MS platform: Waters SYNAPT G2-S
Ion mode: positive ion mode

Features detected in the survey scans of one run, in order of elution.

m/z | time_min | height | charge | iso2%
493.834 | 20.39 | 8.1e2 | 2 | -
363.250 | 20.39 | 7.5e2 | - | -
445.256 | 20.39 | 6.5e2 | - | -
279.704 | 20.39 | 6.5e2 | - | -
393.050 | 20.39 | 6.0e2 | - | -
436.749 | 20.39 | 5.8e2 | - | -
966.693 | 20.41 | 1.3e3 | 1 | -
385.249 | 20.41 | 7.4e2 | - | -
812.567 | 20.41 | 6.7e2 | - | -
493.279 | 20.42 | 1.3e3 | - | -
465.254 | 20.42 | 7.8e2 | - | -
268.680 | 20.42 | 7.6e2 | - | -
232.659 | 20.43 | 1.0e3 | - | -
471.820 | 20.43 | 9.4e2 | 2 | -
464.253 | 20.43 | 8.7e2 | - | -
458.322 | 20.44 | 1.0e3 | 2 | -
355.368 | 20.44 | 8.8e2 | - | -
531.319 | 20.44 | 8.1e2 | - | -
262.697 | 20.44 | 7.9e2 | - | -
275.182 | 20.44 | 7.7e2 | - | -
316.732 | 20.44 | 7.6e2 | - | -
614.484 | 20.44 | 7.5e2 | - | -
279.673 | 20.44 | 7.0e2 | - | -
445.233 | 20.44 | 6.7e2 | - | -
1112.677 | 20.44 | 6.7e2 | - | -
449.808 | 20.44 | 6.3e2 | 2 | -
435.252 | 20.44 | 6.3e2 | - | -
448.274 | 20.44 | 6.0e2 | - | -
281.653 | 20.44 | 5.8e2 | - | -
297.714 | 20.49 | 9.2e2 | - | -
365.239 | 20.49 | 8.8e2 | - | -
479.274 | 20.49 | 5.7e2 | - | -
503.290 | 20.53 | 1.1e3 | - | -
458.347 | 20.56 | 1.2e3 | - | -
503.274 | 20.56 | 1.2e3 | - | -
278.248 | 20.58 | 9.6e2 | - | -
441.320 | 20.58 | 7.5e2 | - | -
290.708 | 20.64 | 7.7e2 | - | -
228.233 | 20.65 | 1.3e3 | - | -
342.229 | 20.65 | 8.3e2 | - | -
515.300 | 20.66 | 1.3e3 | - | -
176.629 | 20.66 | 1.1e3 | - | -
403.235 | 20.66 | 8.7e2 | - | -
986.666 | 20.66 | 7.4e2 | - | -
499.294 | 20.66 | 7.2e2 | - | -
407.754 | 20.66 | 6.7e2 | - | -
344.230 | 20.66 | 6.1e2 | - | -
244.166 | 20.73 | 6.7e2 | - | -
767.538 | 20.73 | 6.6e2 | - | -
308.221 | 20.73 | 6.4e2 | - | -
1068.757 | 20.74 | 6.3e2 | - | -
308.234 | 20.75 | 1.3e3 | - | -
368.724 | 20.75 | 8.9e2 | - | -
1025.739 | 20.75 | 7.1e2 | - | -
407.335 | 20.75 | 6.3e2 | - | -
356.071 | 20.75 | 6.1e2 | - | -
922.672 | 20.77 | 1.0e3 | - | -
343.723 | 20.77 | 9.5e2 | - | -
241.675 | 20.77 | 8.5e2 | - | -
493.286 | 20.77 | 8.0e2 | - | -
295.718 | 20.77 | 6.8e2 | - | -
373.739 | 20.77 | 6.8e2 | - | -
424.326 | 20.77 | 5.6e2 | - | -
879.643 | 20.79 | 7.8e2 | - | -
295.226 | 20.79 | 7.4e2 | - | -
411.358 | 20.79 | 6.6e2 | - | -
834.612 | 20.82 | 1.1e3 | - | -
1024.734 | 20.82 | 1.0e3 | - | -
309.206 | 20.82 | 9.4e2 | - | -
560.334 | 20.82 | 7.2e2 | - | -
398.751 | 20.82 | 7.1e2 | - | -
893.541 | 20.82 | 6.2e2 | - | -
376.739 | 20.84 | 1.1e3 | - | -
834.619 | 20.84 | 8.8e2 | - | -
353.243 | 20.84 | 7.8e2 | - | -
981.711 | 20.86 | 1.3e3 | - | -
559.322 | 20.86 | 1.0e3 | - | -
445.119 | 20.86 | 7.5e2 | - | -
346.219 | 20.86 | 6.2e2 | - | -
316.235 | 20.86 | 6.0e2 | - | -
323.216 | 20.86 | 5.9e2 | - | -
289.202 | 20.86 | 5.9e2 | - | -
249.159 | 20.86 | 5.6e2 | - | -
162.102 | 20.89 | 5.9e2 | - | -
410.264 | 20.90 | 1.3e3 | - | -
790.592 | 20.90 | 8.8e2 | - | -
351.232 | 20.90 | 8.7e2 | - | -
365.733 | 20.90 | 7.4e2 | - | -
192.140 | 20.90 | 6.3e2 | - | -
273.212 | 20.90 | 5.6e2 | - | -
892.542 | 20.90 | 1.2e3 | - | -
330.253 | 20.90 | 1.2e3 | - | -
207.033 | 20.90 | 1.1e3 | - | -
365.238 | 20.90 | 1.0e3 | - | -
512.278 | 20.90 | 1.0e3 | 1 | -
576.330 | 20.90 | 9.2e2 | - | -
275.701 | 20.90 | 8.1e2 | - | -
324.707 | 20.90 | 8.0e2 | - | -
718.339 | 20.90 | 7.9e2 | - | -
894.660 | 20.90 | 7.9e2 | - | -
725.317 | 20.90 | 7.7e2 | - | -
490.260 | 20.90 | 7.2e2 | - | -
316.731 | 20.90 | 5.7e2 | - | -
340.048 | 20.90 | 5.7e2 | - | -
981.597 | 20.93 | 8.2e2 | - | -
850.639 | 20.93 | 5.8e2 | - | -
327.232 | 20.95 | 1.2e3 | - | -
371.232 | 20.95 | 9.7e2 | - | -
266.139 | 20.95 | 7.3e2 | - | -
351.250 | 20.95 | 5.8e2 | - | -
225.654 | 20.96 | 8.4e2 | - | -
234.113 | 20.96 | 8.0e2 | - | -
146.592 | 20.96 | 6.4e2 | - | -
268.264 | 20.96 | 6.4e2 | - | -
365.251 | 20.96 | 5.7e2 | - | -
454.435 | 20.96 | 5.7e2 | - | -
439.743 | 20.96 | 5.6e2 | - | -
309.213 | 20.99 | 1.3e3 | - | -
275.184 | 20.99 | 6.0e2 | - | -
323.198 | 21.02 | 8.3e2 | - | -
342.232 | 21.02 | 7.3e2 | - | -
389.181 | 21.02 | 6.1e2 | - | -
422.238 | 21.02 | 5.9e2 | - | -
308.231 | 21.05 | 1.3e3 | - | -
936.574 | 21.05 | 1.2e3 | - | -
672.525 | 21.05 | 1.1e3 | - | -
301.678 | 21.05 | 1.1e3 | - | -
229.273 | 21.05 | 8.2e2 | - | -
445.255 | 21.05 | 7.1e2 | - | -
560.329 | 21.05 | 6.5e2 | - | -
503.294 | 21.05 | 5.6e2 | - | -
271.211 | 21.07 | 1.2e3 | - | -
980.716 | 21.07 | 8.6e2 | - | -
403.234 | 21.07 | 8.2e2 | - | -
449.253 | 21.08 | 1.2e3 | - | -
398.255 | 21.08 | 8.6e2 | - | -
296.259 | 21.08 | 8.1e2 | - | -
307.237 | 21.08 | 7.8e2 | - | -
332.222 | 21.08 | 6.4e2 | - | -
868.598 | 21.09 | 1.3e3 | 1 | -
365.729 | 21.09 | 9.6e2 | - | -
169.626 | 21.09 | 9.6e2 | - | -
912.625 | 21.09 | 9.0e2 | 1 | -
351.228 | 21.09 | 8.4e2 | - | -
556.442 | 21.09 | 7.5e2 | - | -
468.394 | 21.09 | 7.2e2 | - | -
302.178 | 21.09 | 7.0e2 | - | -
737.522 | 21.09 | 6.9e2 | - | -
540.447 | 21.09 | 6.2e2 | - | -
385.379 | 21.09 | 5.9e2 | - | -
387.195 | 21.11 | 1.2e3 | - | -
581.336 | 21.11 | 1.2e3 | - | -
395.363 | 21.11 | 9.8e2 | - | -
343.724 | 21.11 | 9.1e2 | - | -
391.332 | 21.11 | 7.1e2 | - | -
600.467 | 21.11 | 7.0e2 | - | -
650.314 | 21.11 | 6.5e2 | - | -
692.494 | 21.15 | 8.9e2 | - | -
297.715 | 21.15 | 8.5e2 | - | -
359.163 | 21.15 | 7.7e2 | - | -
294.668 | 21.15 | 6.9e2 | - | -
330.231 | 21.15 | 6.2e2 | - | -
450.046 | 21.15 | 5.8e2 | - | -
295.717 | 21.15 | 5.6e2 | - | -
761.580 | 21.18 | 1.4e3 | - | -
206.165 | 21.18 | 9.5e2 | - | -
628.498 | 21.18 | 7.6e2 | - | -
529.305 | 21.18 | 6.2e2 | - | -
362.244 | 21.18 | 6.2e2 | - | -
1024.621 | 21.20 | 1.0e3 | - | -
617.383 | 21.20 | 8.2e2 | - | -
261.705 | 21.20 | 8.2e2 | - | -
504.276 | 21.20 | 7.7e2 | - | -
304.724 | 21.20 | 7.3e2 | - | -
355.332 | 21.20 | 6.5e2 | - | -
427.408 | 21.20 | 6.0e2 | - | -
1040.734 | 21.20 | 5.8e2 | - | -
1172.709 | 21.22 | 1.2e3 | 1 | -
376.735 | 21.22 | 9.5e2 | - | -
863.647 | 21.22 | 9.5e2 | - | -
1129.680 | 21.22 | 8.2e2 | - | -
329.237 | 21.22 | 7.4e2 | - | -
283.202 | 21.22 | 6.8e2 | - | -
504.426 | 21.24 | 9.2e2 | - | -
503.288 | 21.24 | 8.3e2 | - | -
573.358 | 21.24 | 6.9e2 | - | -
309.710 | 21.24 | 5.9e2 | - | -
366.230 | 21.27 | 6.3e2 | - | -
327.236 | 21.27 | 6.2e2 | - | -
1038.749 | 21.27 | 5.8e2 | - | -
294.237 | 21.33 | 6.5e2 | - | -
445.120 | 21.33 | 6.4e2 | - | -
780.549 | 21.39 | 1.0e3 | - | -
402.735 | 21.39 | 9.1e2 | - | -
302.196 | 21.39 | 7.8e2 | - | -
559.303 | 21.39 | 5.8e2 | - | -
994.720 | 21.42 | 9.3e2 | 1 | -
601.371 | 21.42 | 9.2e2 | - | -
824.575 | 21.42 | 8.8e2 | - | -
1080.796 | 21.42 | 7.7e2 | - | -
380.232 | 21.42 | 6.7e2 | - | -
199.149 | 21.42 | 6.5e2 | - | -
197.639 | 21.42 | 6.4e2 | - | -
556.343 | 21.48 | 7.5e2 | - | -
337.212 | 21.48 | 6.9e2 | - | -
560.329 | 21.48 | 5.8e2 | - | -
296.209 | 21.52 | 1.1e3 | - | -
313.185 | 21.52 | 8.6e2 | - | -
302.191 | 21.52 | 6.6e2 | - | -
460.415 | 21.55 | 9.6e2 | - | -
327.231 | 21.55 | 8.4e2 | - | -
398.378 | 21.55 | 7.6e2 | - | -
724.333 | 21.55 | 5.8e2 | - | -
361.179 | 21.60 | 9.9e2 | - | -
347.201 | 21.60 | 9.3e2 | - | -
702.535 | 21.60 | 8.4e2 | - | -
391.334 | 21.60 | 8.3e2 | - | -
540.446 | 21.60 | 7.5e2 | - | -
355.368 | 21.63 | 1.2e3 | - | -
329.728 | 21.63 | 1.1e3 | - | -
268.201 | 21.63 | 1.0e3 | - | -
379.368 | 21.63 | 6.1e2 | - | -
776.599 | 21.66 | 9.4e2 | - | -
232.660 | 21.66 | 8.7e2 | - | -
419.373 | 21.68 | 9.9e2 | - | -
980.599 | 21.68 | 9.2e2 | - | -
864.651 | 21.68 | 6.7e2 | - | -
308.218 | 21.68 | 5.7e2 | - | -
273.213 | 21.70 | 6.7e2 | - | -
363.251 | 21.70 | 6.2e2 | - | -
378.356 | 21.70 | 5.7e2 | - | -
349.752 | 21.73 | 1.2e3 | - | -
359.164 | 21.73 | 8.7e2 | - | -
244.168 | 21.73 | 6.6e2 | - | -
330.206 | 21.73 | 6.4e2 | - | -
242.285 | 21.73 | 6.2e2 | - | -
413.373 | 21.73 | 6.1e2 | - | -
497.180 | 21.73 | 6.0e2 | - | -
480.426 | 21.74 | 1.0e3 | - | -
725.324 | 21.74 | 8.2e2 | 1 | 74
279.704 | 21.74 | 7.7e2 | - | -
964.711 | 21.74 | 7.4e2 | - | -
365.254 | 21.74 | 7.0e2 | - | -
732.572 | 21.74 | 6.5e2 | - | -
333.328 | 21.74 | 6.4e2 | - | -
1024.624 | 21.75 | 1.2e3 | 1 | -
496.185 | 21.75 | 1.2e3 | - | -
310.330 | 21.75 | 9.5e2 | - | -
489.266 | 21.75 | 9.4e2 | - | -
351.337 | 21.75 | 8.9e2 | - | -
981.603 | 21.75 | 8.0e2 | - | -
381.348 | 21.75 | 7.7e2 | - | -
496.419 | 21.75 | 7.4e2 | - | -
504.424 | 21.75 | 6.8e2 | - | -
310.708 | 21.75 | 6.6e2 | 2 | -
804.604 | 21.75 | 6.6e2 | - | -
330.226 | 21.75 | 6.5e2 | - | -
445.243 | 21.75 | 6.5e2 | - | -
227.176 | 21.75 | 6.1e2 | - | -
316.231 | 21.76 | 1.3e3 | 2 | -
718.340 | 21.76 | 1.2e3 | - | -
376.741 | 21.76 | 1.0e3 | - | -
503.322 | 21.76 | 9.6e2 | - | -
369.348 | 21.76 | 9.0e2 | - | -
559.317 | 21.76 | 8.9e2 | - | -
254.248 | 21.76 | 8.3e2 | - | -
658.509 | 21.76 | 7.1e2 | - | -
338.739 | 21.76 | 6.0e2 | - | -
341.243 | 21.76 | 1.3e3 | - | -
281.295 | 21.76 | 1.2e3 | - | -
559.325 | 21.76 | 1.2e3 | - | -
353.352 | 21.76 | 1.1e3 | - | -
402.733 | 21.76 | 1.1e3 | - | -
584.472 | 21.76 | 8.9e2 | - | -
245.146 | 21.76 | 8.9e2 | - | -
725.313 | 21.76 | 8.9e2 | - | -
820.624 | 21.76 | 8.5e2 | - | -
295.226 | 21.76 | 8.2e2 | - | -
309.710 | 21.76 | 7.7e2 | - | -
345.719 | 21.76 | 7.3e2 | - | -
393.347 | 21.76 | 7.3e2 | - | -
296.295 | 21.76 | 7.2e2 | - | -
411.361 | 21.76 | 6.7e2 | - | -
368.724 | 21.76 | 6.7e2 | - | -
907.679 | 21.76 | 6.7e2 | - | -
461.231 | 21.76 | 6.6e2 | - | -
1112.671 | 21.76 | 6.3e2 | - | -
445.236 | 21.76 | 6.3e2 | - | -
863.660 | 21.76 | 5.8e2 | - | -
463.398 | 21.76 | 5.7e2 | - | -
453.424 | 21.76 | 5.7e2 | - | -
363.337 | 21.77 | 1.2e3 | - | -
419.302 | 21.77 | 1.2e3 | 1 | -
329.731 | 21.77 | 1.2e3 | - | -
365.210 | 21.77 | 1.1e3 | - | -
577.443 | 21.77 | 8.9e2 | - | -
306.218 | 21.77 | 8.3e2 | - | -
650.313 | 21.77 | 7.0e2 | - | -
383.363 | 21.77 | 6.4e2 | - | -
275.181 | 21.77 | 6.4e2 | - | -
1025.628 | 21.77 | 6.3e2 | - | -
290.707 | 21.77 | 5.9e2 | - | -
255.691 | 21.77 | 5.8e2 | - | -
326.217 | 21.77 | 1.2e3 | - | -
503.289 | 21.77 | 1.0e3 | - | -
819.614 | 21.77 | 9.6e2 | - | -
950.702 | 21.77 | 9.1e2 | - | -
560.335 | 21.77 | 8.7e2 | - | -
614.243 | 21.77 | 7.7e2 | - | -
1068.654 | 21.77 | 7.2e2 | - | -
906.681 | 21.77 | 6.8e2 | - | -
360.227 | 21.77 | 6.1e2 | - | -
468.248 | 21.77 | 5.8e2 | - | -
792.358 | 21.77 | 5.7e2 | - | -
452.394 | 21.82 | 6.0e2 | - | -
308.229 | 21.85 | 7.1e2 | - | -
365.729 | 21.86 | 7.2e2 | - | -
832.642 | 21.86 | 9.2e2 | - | -
731.561 | 21.86 | 8.8e2 | - | -
584.477 | 21.87 | 5.8e2 | - | -
307.730 | 21.89 | 9.2e2 | - | -
329.238 | 21.89 | 6.3e2 | - | -
283.200 | 21.89 | 6.1e2 | - | -
353.245 | 21.89 | 6.5e2 | - | -
240.687 | 21.89 | 6.0e2 | - | -
332.218 | 21.91 | 7.5e2 | - | -
725.323 | 21.91 | 6.6e2 | - | -
424.366 | 21.92 | 9.5e2 | - | -
684.489 | 21.92 | 7.0e2 | 1 | -
719.339 | 21.92 | 6.7e2 | - | -
343.727 | 21.92 | 5.6e2 | - | -
323.214 | 21.94 | 5.7e2 | - | -
310.210 | 21.94 | 8.9e2 | - | -
406.317 | 21.94 | 5.7e2 | - | -
336.347 | 21.94 | 5.8e2 | - | -
492.283 | 21.97 | 1.3e3 | - | -
746.561 | 21.97 | 1.1e3 | - | -
571.454 | 21.98 | 5.9e2 | - | -
524.451 | 21.99 | 9.2e2 | 1 | -
403.235 | 21.99 | 7.0e2 | - | -
410.259 | 21.99 | 8.2e2 | - | -
640.465 | 21.99 | 7.6e2 | 1 | -
558.328 | 21.99 | 7.6e2 | - | -
892.534 | 21.99 | 6.2e2 | - | -
834.604 | 21.99 | 5.6e2 | - | -
365.352 | 22.04 | 1.1e3 | - | -
493.285 | 22.04 | 7.3e2 | - | -
776.595 | 22.04 | 7.0e2 | - | -
288.710 | 22.04 | 6.3e2 | - | -
482.405 | 22.07 | 1.2e3 | - | -
834.615 | 22.07 | 1.1e3 | 1 | -
936.567 | 22.07 | 1.1e3 | 1 | -
232.660 | 22.07 | 1.0e3 | - | -
964.713 | 22.07 | 8.2e2 | 1 | -
295.225 | 22.07 | 7.7e2 | - | -
703.537 | 22.07 | 7.5e2 | - | -
258.115 | 22.07 | 7.3e2 | - | -
672.525 | 22.07 | 7.0e2 | - | -
322.192 | 22.07 | 6.5e2 | - | -
329.237 | 22.07 | 6.1e2 | - | -
364.735 | 22.10 | 1.3e3 | - | -
1024.623 | 22.10 | 8.7e2 | - | -
273.212 | 22.10 | 7.7e2 | - | -
240.685 | 22.10 | 6.5e2 | - | -
365.225 | 22.12 | 1.1e3 | - | -
514.305 | 22.12 | 9.6e2 | - | -
421.239 | 22.12 | 8.8e2 | - | -
1024.618 | 22.12 | 8.2e2 | - | -
615.486 | 22.12 | 8.1e2 | - | -
714.064 | 22.12 | 7.8e2 | - | -
435.367 | 22.12 | 5.8e2 | - | -
569.482 | 22.14 | 7.2e2 | - | -
262.698 | 22.14 | 7.0e2 | - | -
325.321 | 22.14 | 6.5e2 | - | -
379.733 | 22.15 | 8.0e2 | - | -
921.687 | 22.15 | 7.7e2 | - | -
309.716 | 22.15 | 7.2e2 | - | -
1008.738 | 22.15 | 6.3e2 | - | -
790.612 | 22.15 | 6.2e2 | - | -
389.182 | 22.15 | 5.9e2 | - | -
307.718 | 22.17 | 1.3e3 | - | -
245.144 | 22.17 | 9.5e2 | - | -
504.280 | 22.17 | 6.9e2 | - | -
329.738 | 22.17 | 6.7e2 | - | -
311.188 | 22.18 | 1.2e3 | - | -
659.512 | 22.18 | 7.1e2 | - | -
657.534 | 22.18 | 6.2e2 | - | -
283.700 | 22.18 | 5.8e2 | - | -
438.296 | 22.20 | 8.0e2 | - | -
363.756 | 22.20 | 6.4e2 | - | -
234.113 | 22.20 | 5.7e2 | - | -
460.415 | 22.21 | 1.1e3 | - | -
892.544 | 22.21 | 9.1e2 | - | -
350.252 | 22.21 | 8.3e2 | - | -
512.277 | 22.21 | 7.9e2 | - | -
834.631 | 22.21 | 6.8e2 | - | -
323.342 | 22.21 | 6.5e2 | - | -
356.070 | 22.21 | 6.5e2 | - | -
599.348 | 22.21 | 6.5e2 | - | -
325.325 | 22.21 | 5.9e2 | - | -
